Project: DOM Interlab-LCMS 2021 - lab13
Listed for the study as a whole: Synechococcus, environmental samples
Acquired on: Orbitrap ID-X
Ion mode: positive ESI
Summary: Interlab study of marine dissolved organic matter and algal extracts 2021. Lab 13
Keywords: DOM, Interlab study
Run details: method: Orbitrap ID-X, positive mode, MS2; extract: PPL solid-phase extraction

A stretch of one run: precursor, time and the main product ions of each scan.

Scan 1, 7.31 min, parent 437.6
341.5: 339
343.5: 329
359.5: 410
375.5: 439
385.5: 432
387.5: 358
403.5: 748
403.6: 796
405.6: 399
406.6: 545
419.6: 517
420.6: 619
421.6: 947
421.6: 686
437.6: 999
437.6: 854
437.7: 317
437.7: 243

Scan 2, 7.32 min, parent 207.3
55.1: 104
55.1: 89
57.1: 140
85.0: 369
89.1: 277
91.1: 110
103.1: 92
109.2: 316
119.2: 137
121.1: 40
126.1: 68
133.2: 91
144.1: 57
147.2: 93
147.2: 152
161.3: 210
165.3: 119
173.5: 80
175.2: 652
179.3: 999
189.3: 103
193.2: 582
207.3: 134
207.3: 597
207.4: 85

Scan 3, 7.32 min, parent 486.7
187.3: 358
373.5: 409
391.5: 544
401.5: 318
405.6: 450
419.5: 602
419.6: 433
423.6: 401
433.6: 380
433.6: 588
437.6: 612
437.6: 397
451.6: 999
451.6: 807
452.6: 356
469.6: 527
469.7: 462
486.7: 189
486.8: 189

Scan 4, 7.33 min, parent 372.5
86.2: 999
146.3: 256
199.4: 649
217.3: 269
227.4: 374
231.3: 299
263.4: 251
277.4: 431
295.4: 333
305.4: 303
309.4: 341
323.4: 470
337.5: 587
337.5: 326
355.5: 496
372.6: 563

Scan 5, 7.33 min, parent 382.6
165.2: 449
245.4: 298
259.4: 384
273.4: 314
287.4: 386
301.4: 414
305.4: 438
315.4: 369
319.5: 421
333.5: 419
347.5: 837
350.5: 307
365.5: 442
365.5: 999
382.5: 429
382.6: 436

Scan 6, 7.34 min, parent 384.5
247.3: 444
261.4: 495
275.4: 482
289.4: 597
289.4: 455
307.4: 682
317.4: 489
321.5: 651
331.5: 429
335.4: 649
349.5: 999
349.5: 900
352.5: 391
367.5: 837
367.5: 721
384.5: 455
384.7: 260

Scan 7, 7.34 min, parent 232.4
69.1: 187
71.1: 22
95.2: 81
97.2: 259
101.2: 267
109.2: 23
113.2: 117
129.2: 999
155.3: 519
157.2: 153
165.3: 26
197.3: 56
215.3: 250

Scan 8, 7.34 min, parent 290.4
69.1: 87
107.2: 50
121.2: 45
130.2: 71
149.2: 312
163.2: 111
167.2: 195
181.3: 252
186.3: 62
191.3: 87
205.3: 48
209.3: 205
222.3: 67
223.3: 999
255.4: 75
290.5: 103

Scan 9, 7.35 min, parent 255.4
55.1: 29
93.2: 44
107.2: 282
107.2: 53
115.2: 35
117.2: 46
121.2: 240
135.2: 195
145.2: 52
149.2: 999
149.2: 35
163.2: 359
177.3: 79
181.3: 344
191.3: 163
195.3: 101
205.3: 118
223.3: 773

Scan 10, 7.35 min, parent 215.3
55.1: 75
67.1: 205
69.1: 173
81.2: 143
91.1: 307
97.2: 176
101.2: 101
105.2: 202
107.2: 186
109.2: 345
129.2: 289
133.2: 999
151.3: 521
155.3: 113
161.3: 234
179.3: 101
215.3: 883

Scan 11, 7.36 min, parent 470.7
329.5: 271
343.5: 357
357.5: 388
361.5: 300
375.5: 493
389.5: 332
393.5: 321
403.5: 585
407.6: 432
417.6: 402
417.6: 391
421.6: 533
435.6: 999
435.6: 461
436.6: 292
453.6: 659
453.7: 328
470.7: 361
470.7: 152

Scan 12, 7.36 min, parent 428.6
273.4: 280
287.4: 331
315.4: 398
333.5: 474
347.5: 362
351.5: 343
361.5: 540
365.5: 407
375.5: 359
379.5: 659
393.5: 241
393.5: 999
393.6: 246
411.5: 255
411.6: 866
428.6: 288
428.7: 221

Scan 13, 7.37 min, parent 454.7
299.4: 334
341.5: 382
359.5: 396
373.5: 494
377.5: 295
387.5: 480
391.6: 343
401.6: 495
405.5: 291
405.6: 561
419.5: 343
419.6: 999
419.6: 322
437.6: 396
437.6: 971
437.7: 144
454.6: 349
454.7: 446
454.7: 219

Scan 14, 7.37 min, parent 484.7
357.5: 236
371.5: 342
389.5: 266
389.5: 397
399.5: 271
403.5: 235
403.6: 268
417.6: 524
421.6: 274
431.6: 540
435.6: 325
435.6: 384
449.6: 380
449.6: 999
449.7: 338
450.6: 306
467.6: 429
467.7: 473
468.7: 190
484.7: 193
484.7: 219
484.8: 138

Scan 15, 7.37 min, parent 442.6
301.4: 316
329.5: 394
347.5: 352
347.5: 472
357.5: 307
361.5: 288
375.5: 589
379.5: 284
379.6: 317
389.5: 425
393.5: 398
393.5: 387
407.5: 491
407.6: 999
425.6: 430
425.6: 791
442.7: 151

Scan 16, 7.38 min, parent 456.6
343.5: 315
355.5: 371
361.5: 455
375.5: 347
379.5: 307
389.5: 444
389.5: 323
393.5: 398
403.6: 363
407.5: 619
407.6: 305
421.6: 999
421.6: 658
439.6: 684
439.6: 452
456.6: 333
456.7: 158

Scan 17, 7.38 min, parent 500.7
373.5: 391
387.5: 390
405.6: 583
415.6: 325
419.6: 359
433.6: 754
433.6: 310
437.6: 324
437.6: 358
447.6: 667
447.6: 401
451.6: 332
451.6: 529
465.6: 434
465.6: 999
465.7: 554
466.6: 545
466.7: 170
483.7: 579
483.7: 166
484.7: 278
500.7: 239
500.8: 183

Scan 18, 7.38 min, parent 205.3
69.1: 40
105.2: 19
117.2: 16
119.2: 22
121.2: 19
131.2: 25
135.3: 34
144.2: 38
145.2: 4
145.2: 15
145.2: 70
159.3: 105
163.3: 41
172.3: 20
177.3: 23
187.3: 144
205.3: 4
205.3: 17
205.3: 999

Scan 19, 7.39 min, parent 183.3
55.1: 92
57.0: 21
57.1: 134
67.1: 159
71.1: 102
73.0: 21
81.2: 221
95.1: 132
95.2: 527
105.2: 117
109.2: 189
113.2: 137
114.1: 145
119.1: 25
123.2: 25
123.2: 659
132.1: 22
137.2: 202
141.2: 999
151.2: 36
151.2: 165
155.3: 207
165.3: 323
183.3: 905

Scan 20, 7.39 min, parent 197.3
55.1: 78
57.1: 216
67.1: 147
69.1: 54
76.0: 25
81.2: 145
91.0: 34
93.2: 161
95.2: 143
99.0: 27
105.2: 227
109.2: 221
114.1: 30
119.2: 273
123.2: 47
123.2: 555
126.1: 24
133.2: 214
137.2: 158
137.2: 647
146.8: 31
146.9: 43
156.3: 160
165.3: 999
179.3: 176
197.3: 144

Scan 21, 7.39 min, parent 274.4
79.1: 57
91.1: 39
101.1: 26
107.2: 59
111.2: 61
117.2: 45
119.2: 194
123.2: 33
133.2: 73
147.2: 73
161.3: 355
173.5: 54
179.3: 999
189.3: 108
207.3: 299
225.3: 350
243.4: 402
257.4: 137

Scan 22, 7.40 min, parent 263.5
125.2: 122
132.2: 44
147.3: 35
148.2: 74
149.2: 60
149.2: 34
157.2: 25
160.2: 154
165.3: 80
189.2: 39
190.2: 111
203.3: 37
203.3: 80
204.3: 75
207.3: 999
232.3: 81
245.4: 38
263.4: 88
263.4: 38
263.4: 39
263.5: 705

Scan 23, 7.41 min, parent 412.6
299.4: 317
317.5: 483
331.5: 350
335.5: 368
345.5: 414
349.5: 279
349.5: 395
359.5: 397
363.5: 278
363.5: 460
377.5: 300
377.5: 999
395.5: 461
395.6: 979
412.6: 324
412.6: 370
412.7: 120
412.7: 167

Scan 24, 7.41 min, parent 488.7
252.4: 443
341.5: 999
363.5: 446
373.5: 399
395.5: 487
405.6: 477
417.6: 812
423.5: 528
423.6: 573
427.6: 815
437.6: 462
441.6: 420
441.6: 410
455.6: 762
455.6: 693
459.6: 575
473.7: 288

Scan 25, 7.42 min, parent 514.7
173.5: 605
401.6: 472
405.6: 401
419.5: 442
419.6: 513
433.6: 338
433.6: 350
437.6: 322
447.6: 506
447.6: 552
461.6: 381
461.6: 592
461.7: 275
465.6: 525
465.6: 442
479.6: 750
479.7: 999
479.7: 347
480.6: 364
480.7: 565
497.7: 390
497.7: 436
498.7: 249
498.7: 299
514.7: 253
514.8: 583

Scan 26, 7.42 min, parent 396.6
259.4: 427
273.4: 464
301.4: 496
301.4: 461
315.5: 514
319.4: 460
319.5: 394
333.5: 483
347.5: 559
347.5: 413
361.5: 698
361.5: 980
379.5: 999
379.6: 885
396.6: 526
396.6: 491

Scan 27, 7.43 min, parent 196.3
67.1: 29
73.0: 88
81.2: 28
91.0: 54
95.2: 38
105.2: 84
107.2: 40
107.2: 47
108.2: 25
114.1: 249
122.2: 86
132.1: 115
133.2: 51
150.2: 214
150.3: 48
152.3: 48
155.1: 85
163.3: 25
173.5: 26
178.3: 999
196.3: 831

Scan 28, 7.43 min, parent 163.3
55.1: 91
57.9: 33
67.1: 108
79.1: 300
91.1: 368
93.2: 314
95.1: 125
105.1: 200
105.2: 373
107.2: 236
117.2: 153
119.2: 535
121.2: 88
121.2: 376
123.8: 34
135.2: 257
135.3: 198
145.2: 468
146.8: 34
146.9: 44
163.2: 38
163.2: 469
163.3: 999

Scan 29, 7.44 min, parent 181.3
55.1: 31
61.1: 97
67.1: 119
79.1: 282
81.2: 126
91.1: 130
93.2: 295
95.2: 130
97.2: 373
105.2: 379
117.1: 34
119.2: 470
121.2: 999
123.2: 551
135.3: 113
139.2: 147
140.1: 26
145.2: 313
163.3: 329
181.3: 205

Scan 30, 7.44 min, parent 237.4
69.1: 67
93.2: 137
107.2: 135
119.2: 152
131.2: 185
135.2: 236
149.2: 145
159.2: 149
159.3: 320
163.2: 255
173.1: 50
177.2: 92
177.3: 259
177.3: 216
181.3: 211
191.3: 153
219.4: 182
237.3: 220
237.4: 999
